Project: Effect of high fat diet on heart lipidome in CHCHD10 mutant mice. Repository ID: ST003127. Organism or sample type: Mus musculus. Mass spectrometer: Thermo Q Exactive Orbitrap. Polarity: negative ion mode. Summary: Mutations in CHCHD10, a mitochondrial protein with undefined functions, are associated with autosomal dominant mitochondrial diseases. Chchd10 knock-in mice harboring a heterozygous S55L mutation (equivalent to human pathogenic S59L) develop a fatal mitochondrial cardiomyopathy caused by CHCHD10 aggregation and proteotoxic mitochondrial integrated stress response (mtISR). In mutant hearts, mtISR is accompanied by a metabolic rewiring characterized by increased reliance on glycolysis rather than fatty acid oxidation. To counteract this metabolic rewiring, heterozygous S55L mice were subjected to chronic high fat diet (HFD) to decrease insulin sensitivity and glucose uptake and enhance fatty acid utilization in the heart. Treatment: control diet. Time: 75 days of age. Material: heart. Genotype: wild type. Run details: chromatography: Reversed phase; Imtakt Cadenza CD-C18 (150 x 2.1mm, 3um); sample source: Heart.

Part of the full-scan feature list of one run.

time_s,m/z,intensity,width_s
1283,962.6881,8.8e4,10
1283,754.3578,7.6e4,11
1283,891.5866,7.2e4,11
1283,683.5305,5.2e4,8
1284,633.8858,1.3e5,21
1284,682.5310,5.0e4,6
1284,1214.7690,4.9e4,22
1284,713.6063,4.8e4,8
1286,780.3738,1.5e5,8
1286,687.5867,6.5e4,25
1286,784.3681,6.0e4,6
1288,601.8961,7.8e4,19
1290,808.6227,3.4e5,12
1290,1191.7822,3.0e5,21
1290,1139.7524,1.6e5,11
1290,1217.7977,1.2e5,18
1291,1018.7418,4.7e5,9
1291,752.5504,3.0e5,11
1291,753.4091,1.6e5,8
1291,786.6022,1.2e5,8
1291,904.7447,1.2e5,8
1291,727.4611,1.0e5,8
1291,780.6547,1.0e5,8
1291,918.7597,9.6e4,8
1291,1086.7273,9.1e4,8
1291,1035.7295,6.7e4,6
1291,757.4048,6.3e4,7
1291,739.5729,6.2e4,8
1293,737.4901,1.9e5,9
1293,644.5951,1.2e5,12
1293,645.6008,8.3e4,9
1293,805.5847,8.1e4,19
1293,1222.1197,7.3e4,8
1293,886.7510,7.1e4,9
1293,805.4771,6.2e4,6
1293,1031.7327,5.7e4,12
1293,768.4496,5.1e4,5
1294,717.4320,2.6e5,9
1294,836.6165,1.4e5,8
1294,1000.7357,9.8e4,7
1294,932.7743,8.1e4,9
1294,379.1561,7.9e4,34
1294,733.4954,7.1e4,8
1294,1350.1641,5.3e4,5
1294,424.1779,5.1e4,21
1295,779.6515,1.6e5,9
1295,824.5799,1.5e5,9
1295,783.6111,9.8e4,22
1295,670.5995,8.9e4,9
1295,956.6584,7.8e4,11
1295,830.6738,6.8e4,8
1295,815.5532,6.7e4,7
1295,723.5778,5.0e4,9
1295,892.5668,4.7e4,6
1296,888.6703,5.5e5,13
1296,885.7068,3.2e5,9
1296,618.5811,2.8e5,9
1296,1026.7529,1.4e5,9
1296,841.5697,1.3e5,9
1296,622.5783,1.3e5,8
1296,743.4475,7.5e4,11
1296,953.6956,5.8e4,8
1296,781.4223,5.3e4,8
1296,779.4247,5.0e4,7
1297,720.3711,9.8e4,7
1297,798.5636,8.9e4,8
1298,1033.7472,1.8e5,13
1298,938.6859,1.7e5,9
1298,623.5748,1.5e5,9
1298,848.6939,1.3e5,9
1298,779.5714,1.1e5,12
1298,905.6600,8.7e4,13
1298,703.5654,7.2e4,11
1298,894.6212,6.8e4,21
1298,891.6843,6.6e4,12
1298,957.6177,5.3e4,13
1300,874.6998,2.1e5,11
1300,763.5073,8.5e4,9
1301,842.6732,5.2e5,9
1301,943.6527,1.9e5,11
1301,989.6503,1.7e5,11
1301,911.6605,1.4e5,11
1301,686.5767,1.3e5,11
1301,805.6690,9.2e4,11
1301,1057.6361,7.5e4,9
1301,910.6614,6.3e4,8
1301,1075.7187,5.3e4,8
1302,799.6642,4.7e5,9
1302,917.6505,3.6e5,12
1302,749.5882,3.1e5,8
1302,1012.6564,3.0e5,13
1302,934.6401,1.9e5,13
1302,1063.6552,1.7e5,12
1302,1080.6423,1.1e5,14
1302,1046.6321,1.0e5,13
1302,214.9256,8.3e4,9
1302,860.6257,7.2e4,6
1302,1125.8623,6.9e4,7
1302,1068.7573,6.3e4,11
1303,758.6081,4.4e5,8
1303,961.6591,2.9e5,13
1303,1000.7720,1.4e5,12
1303,1004.6171,9.7e4,12
1303,1029.6476,9.3e4,13
1303,1011.6395,8.9e4,12
1303,973.6718,8.3e4,11
1303,1097.6328,5.9e4,12
1303,1139.8754,5.5e4,11
1304,782.6071,2.1e5,20
1304,985.6366,1.4e5,12
1304,1070.6124,5.7e4,13
1304,1053.6261,5.3e4,9
1304,1058.6434,5.2e4,12
1304,1028.6294,4.8e4,11
1306,1002.6278,7.5e4,13
1306,1047.6349,5.4e4,13
1307,914.6875,3.8e5,10
1307,1052.7697,1.8e5,10
1307,826.6780,6.2e4,8
1307,1463.9586,5.9e4,19
1307,1019.6170,5.8e4,13
1307,807.4246,5.7e4,7
1307,1072.6056,5.3e4,9
1307,1002.7502,5.2e4,8
1308,872.6845,4.9e5,8
1308,890.6765,9.7e4,8
1308,778.6167,5.6e4,7
1309,710.6316,4.8e5,8
1309,727.6215,4.7e5,8
1309,826.6350,2.7e5,10
1309,1057.7491,2.1e5,8
1309,700.6025,1.4e5,10
1309,940.6694,6.6e4,6
1312,657.5804,3.2e5,8
1312,765.6261,7.6e4,13
1312,784.6223,5.4e4,26
1313,640.5895,3.9e5,10
1313,701.6057,3.3e5,13
1314,800.6189,5.5e5,10
1314,850.6340,4.8e5,8
1314,771.6399,1.2e5,10
1314,674.5870,9.5e4,12
1314,985.7464,7.6e4,10
1314,885.5965,6.3e4,8
1314,791.6416,6.2e4,12
1314,868.6064,5.8e4,11
1314,699.5895,5.3e4,7
1314,1083.7638,5.2e4,17
1315,704.6214,1.1e5,10
1315,721.6110,7.4e4,11
1315,731.4481,7.2e4,7
1315,766.5695,7.1e4,6
1316,684.6160,3.1e5,13
1316,720.5766,1.7e5,10
1316,606.5819,9.2e4,11
1318,902.6877,6.7e4,12
1319,873.6782,4.9e5,8
1319,746.5928,1.4e5,8
1319,863.7140,8.0e4,10
1319,879.7014,5.9e4,10
1320,766.5393,3.9e5,8
1320,846.6581,3.2e5,9
1320,924.6763,2.1e5,8
1320,830.5928,1.2e5,15
1320,632.5973,7.7e4,8
1320,855.5953,5.3e4,19
1320,748.5264,4.8e4,11
1321,705.5768,4.9e5,7
1321,1149.7957,7.9e4,12
1321,746.5142,7.0e4,46
1321,393.1720,6.9e4,86
1321,1467.9820,5.7e4,47
1321,757.4641,5.3e4,12
1321,591.5799,5.0e4,7
1321,762.5086,4.8e4,34
1322,751.5675,2.2e5,8
1322,941.6992,1.3e5,11
1322,1591.9650,1.0e5,9
1322,717.7136,6.0e4,24
1323,492.1094,1.2e5,25
1325,754.6573,7.6e4,12
1325,1123.7796,6.9e4,11
1325,1150.8002,5.8e4,12
1325,407.1874,5.3e4,39
1326,983.7338,1.9e5,9
1326,1094.7259,1.8e5,9
1326,1077.7358,1.8e5,8
1326,632.8866,1.6e5,22
1326,494.1060,1.3e5,25
1326,848.6780,1.2e5,8
1326,986.7581,6.0e4,9
1326,731.5977,6.0e4,6
1326,1068.7109,6.0e4,7
1326,903.7606,5.6e4,9
1326,1145.7227,5.6e4,7
1326,1067.7072,5.2e4,8
1326,960.7440,5.1e4,7
1326,496.1029,4.8e4,26
1327,1028.7699,4.2e5,8
1327,634.8818,3.4e5,24
